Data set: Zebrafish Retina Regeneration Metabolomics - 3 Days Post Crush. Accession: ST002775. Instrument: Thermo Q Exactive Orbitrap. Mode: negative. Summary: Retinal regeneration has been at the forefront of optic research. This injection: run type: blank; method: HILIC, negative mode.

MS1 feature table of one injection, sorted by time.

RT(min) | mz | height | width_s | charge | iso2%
14.68 | 99.044 | 3.9e4 | 8 | - | -
14.70 | 183.138 | 5.1e4 | 30 | - | -
14.70 | 240.942 | 4.3e4 | 12 | - | -
14.74 | 221.154 | 5.9e4 | 23 | - | -
14.75 | 116.940 | 1.3e5 | 5 | - | -
14.75 | 169.834 | 8.7e4 | 16 | - | -
14.75 | 289.993 | 6.5e4 | 21 | - | -
14.75 | 155.107 | 5.8e4 | 10 | - | -
14.75 | 128.034 | 5.7e4 | 12 | - | -
14.75 | 221.081 | 5.6e4 | 12 | - | -
14.75 | 128.003 | 4.9e4 | 13 | - | -
14.77 | 162.981 | 5.1e4 | 12 | - | -
14.79 | 116.914 | 1.1e5 | 38 | - | -
14.79 | 177.102 | 6.5e4 | 181 | - | -
14.79 | 82.953 | 5.7e4 | 14 | - | -
14.79 | 300.912 | 5.7e4 | 25 | - | -
14.79 | 177.091 | 4.9e4 | 9 | - | -
14.81 | 80.974 | 5.6e4 | 15 | - | -
14.81 | 173.081 | 5.4e4 | 24 | - | -
14.81 | 297.243 | 4.9e4 | 4 | - | -
14.82 | 164.838 | 9.1e4 | 12 | - | -
14.82 | 164.895 | 5.3e4 | 23 | - | -
14.84 | 273.891 | 6.0e4 | 15 | - | -
14.84 | 239.871 | 5.7e4 | 8 | - | -
14.84 | 196.994 | 4.6e4 | 12 | - | -
14.86 | 176.082 | 5.8e4 | 14 | - | -
14.86 | 789.585 | 5.3e4 | 12 | - | -
14.89 | 274.979 | 4.4e4 | 22 | - | -
14.93 | 213.784 | 5.5e4 | 12 | - | -
14.95 | 76.958 | 5.5e4 | 13 | - | -
14.95 | 187.060 | 5.5e4 | 14 | - | -
14.95 | 221.081 | 4.9e4 | 7 | - | -
